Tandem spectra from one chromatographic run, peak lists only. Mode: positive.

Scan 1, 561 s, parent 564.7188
Mz = [158.9659, 200.9556, 226.9505, 251.2101, 264.2675, 282.2780, 310.3084, 322.2159, 362.9358, 371.2389, 544.5081, 545.5196, 561.3365, 561.4860, 562.3300, 562.3618, 562.4865, 564.7172]
height = [23, 10, 58, 9, 100, 24, 36, 13, 19, 12, 39, 19, 16, 36, 11, 11, 45, 61]

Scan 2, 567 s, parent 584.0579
Mz = [80.9464, 100.0830, 185.8880, 204.1272, 226.9568, 241.9886, 250.9061, 267.1216, 286.9111, 312.9468, 383.0134, 410.7553, 455.1968, 508.4704, 509.0636, 559.8435, 580.3926, 582.3743]
height = [63, 61, 66, 68, 73, 83, 66, 59, 100, 66, 68, 73, 73, 95, 68, 66, 66, 95]

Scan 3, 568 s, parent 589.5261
Mz = [226.9573, 247.0518, 247.1633, 247.2087, 253.1157, 275.8902, 301.2746, 311.2978, 313.3095, 327.9254, 352.8925, 373.0010, 422.9786, 425.0434, 586.5012, 587.2868, 587.5468, 589.5182]
height = [11, 7, 6, 5, 6, 5, 6, 11, 6, 6, 8, 6, 5, 6, 5, 7, 64, 100]

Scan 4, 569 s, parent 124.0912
Mz = [82.0667, 83.0610, 84.0468, 107.0592, 108.0634, 124.0874]
height = [1, 4, 1, 1, 1, 100]

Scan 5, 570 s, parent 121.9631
Mz = [107.0759]
height = [100]

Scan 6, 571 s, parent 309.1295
Mz = [82.9453, 87.9744, 90.9778, 109.1013, 140.9601, 161.1313, 181.0666, 221.1099, 237.1114, 249.1104, 254.0914, 264.1717, 292.1626, 293.1801, 293.2415, 307.1516, 307.2021, 309.1295]
height = [9, 6, 8, 9, 8, 7, 7, 11, 5, 16, 5, 7, 7, 5, 7, 15, 10, 100]

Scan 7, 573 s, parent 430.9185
Mz = [90.9766, 132.9860, 133.9738, 140.0676, 158.9602, 205.0764, 219.8216, 226.9518, 260.0043, 283.0177, 284.0562, 294.9198, 310.2513, 322.2134, 428.2506, 428.3109, 429.2729, 429.2905]
height = [55, 11, 6, 9, 15, 7, 9, 100, 8, 7, 6, 7, 8, 6, 7, 22, 19, 21]

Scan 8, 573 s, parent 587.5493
Mz = [80.9461, 147.0054, 181.0571, 195.9699, 216.9250, 226.9410, 254.2798, 311.3033, 315.2020, 352.8927, 368.9568, 504.9679, 564.1488, 584.0606, 584.4012, 584.7343, 584.8902, 587.5521]
height = [7, 5, 6, 7, 8, 5, 5, 6, 5, 6, 5, 6, 5, 16, 17, 11, 5, 100]

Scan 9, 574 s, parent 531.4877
Mz = [90.9766, 158.9338, 158.9657, 190.9058, 193.1053, 193.9753, 210.1445, 216.8074, 226.9517, 294.9437, 295.8930, 362.9276, 409.1476, 475.2725, 507.3377, 529.3568, 529.7485, 531.4828]
height = [22, 3, 8, 3, 4, 4, 4, 4, 34, 6, 5, 5, 4, 5, 4, 6, 3, 100]

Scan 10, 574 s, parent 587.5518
Mz = [191.0242, 213.9781, 215.0263, 216.9191, 226.9502, 330.0938, 352.9063, 420.8083, 420.8836, 494.8970, 518.9854, 522.9144, 565.1080, 584.0579, 584.3962, 584.7491, 585.3924, 587.5499]
height = [6, 5, 5, 10, 7, 5, 8, 5, 6, 7, 10, 7, 5, 14, 21, 18, 5, 100]

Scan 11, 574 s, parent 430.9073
Mz = [90.9787, 95.0837, 124.0461, 134.9718, 158.9637, 184.8923, 226.9509, 227.9523, 319.9706, 320.8510, 361.0106, 363.1402, 366.1315, 414.2955, 423.9793, 428.3014, 429.2460, 429.2852]
height = [32, 7, 7, 7, 34, 8, 100, 11, 6, 7, 8, 9, 7, 10, 7, 18, 12, 20]

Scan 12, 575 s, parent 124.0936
Mz = [83.0453, 83.0601, 107.0613, 108.0826, 115.9603, 121.9590]
height = [17, 100, 13, 11, 14, 19]

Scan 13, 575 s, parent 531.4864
Mz = [90.9588, 90.9759, 100.1117, 140.0654, 158.9642, 192.9234, 216.9265, 226.9244, 226.9535, 227.9584, 289.8906, 294.9326, 416.8608, 444.3637, 514.9515, 529.4202, 529.5386, 531.4868]
height = [1, 3, 1, 1, 3, 1, 1, 1, 14, 2, 1, 1, 1, 1, 1, 1, 2, 100]

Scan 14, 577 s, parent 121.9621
Mz = [100.1242, 103.9572, 121.9640]
height = [7, 7, 100]

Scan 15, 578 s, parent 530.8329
Mz = [90.9768, 95.0478, 148.0187, 158.9660, 160.9703, 164.0824, 191.8999, 226.9039, 226.9527, 252.2548, 263.9586, 315.9697, 323.0136, 326.8767, 362.9211, 399.9403, 466.9329, 529.3250]
height = [32, 7, 6, 37, 7, 6, 8, 6, 100, 5, 5, 5, 6, 7, 9, 6, 8, 5]

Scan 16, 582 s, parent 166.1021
Mz = [79.8791, 106.9636, 108.0636, 123.1116, 124.0560, 124.0855, 125.0833, 126.0613, 135.0913, 140.0884, 148.0907, 150.0659, 166.0987]
height = [5, 2, 2, 2, 2, 64, 7, 2, 2, 3, 2, 4, 100]

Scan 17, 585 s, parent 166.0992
Mz = [102.9670, 107.0590, 108.0449, 120.0790, 121.0903, 123.0127, 124.0871, 125.0830, 138.1055, 148.0852, 166.0971]
height = [3, 5, 9, 3, 5, 3, 82, 8, 6, 11, 100]

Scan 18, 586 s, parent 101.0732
Mz = [83.0861, 101.0708]
height = [4, 100]

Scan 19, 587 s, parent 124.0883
Mz = [83.0610, 124.0874]
height = [2, 100]

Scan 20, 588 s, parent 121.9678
Mz = [83.0651, 121.9666]
height = [9, 100]

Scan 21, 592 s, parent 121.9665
Mz = [83.0607, 121.9669]
height = [6, 100]

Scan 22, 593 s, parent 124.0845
Mz = [74.9007, 83.0616, 107.0630, 124.0871]
height = [1, 1, 1, 100]

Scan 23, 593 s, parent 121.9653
Mz = [79.0560, 82.0671, 83.0639, 121.9652]
height = [4, 5, 4, 100]

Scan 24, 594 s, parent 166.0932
Mz = [107.0681, 122.0589, 123.0905, 124.0867, 125.0696, 135.0932, 139.9848, 150.0569, 166.0959]
height = [2, 4, 8, 77, 15, 4, 3, 2, 100]

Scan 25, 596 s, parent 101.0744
Mz = [83.0860, 101.0710]
height = [5, 100]

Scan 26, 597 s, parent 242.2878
Mz = [90.9777, 107.9682, 153.1045, 161.0818, 170.0958, 172.9748, 173.0810, 173.9850, 174.0175, 195.9652, 197.0832, 201.0246, 242.2869]
height = [4, 8, 3, 4, 3, 7, 3, 4, 4, 4, 5, 5, 100]

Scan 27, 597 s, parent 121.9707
Mz = [121.9655, 122.0726, 122.0953]
height = [100, 12, 44]

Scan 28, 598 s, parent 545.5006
Mz = [158.9639, 187.1009, 189.0434, 191.0081, 226.9417, 235.9641, 243.9352, 296.8957, 298.3447, 299.3554, 331.9373, 388.8460, 432.8702, 471.8560, 483.4668, 502.8936, 530.8016, 545.4984]
height = [20, 10, 7, 11, 16, 7, 7, 7, 12, 7, 14, 7, 13, 9, 8, 9, 12, 100]

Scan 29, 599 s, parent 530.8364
Mz = [90.9642, 90.9793, 123.0468, 158.9645, 195.9689, 226.9534, 233.0205, 247.1979, 259.0021, 281.1741, 295.1236, 347.1451, 362.0917, 362.9272, 388.0203, 400.0276, 514.5219, 528.3808]
height = [6, 11, 7, 22, 7, 100, 4, 5, 7, 4, 4, 4, 4, 12, 4, 5, 4, 6]

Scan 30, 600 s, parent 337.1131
Mz = [90.9781, 156.8309, 162.9949, 169.0309, 200.9705, 203.0301, 226.9270, 269.0805, 318.2442, 335.1843, 335.2318]
height = [51, 76, 45, 84, 33, 51, 47, 37, 49, 100, 49]

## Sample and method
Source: Homo sapiens
Instrument: impact
Preparation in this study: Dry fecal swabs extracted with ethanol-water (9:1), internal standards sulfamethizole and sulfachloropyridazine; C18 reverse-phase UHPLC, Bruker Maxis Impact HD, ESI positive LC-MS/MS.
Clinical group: healthy
Method: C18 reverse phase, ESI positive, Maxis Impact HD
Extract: ethanol-water (9:1)
Time: day 6
Material: feces
Data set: Malawi Legume Study
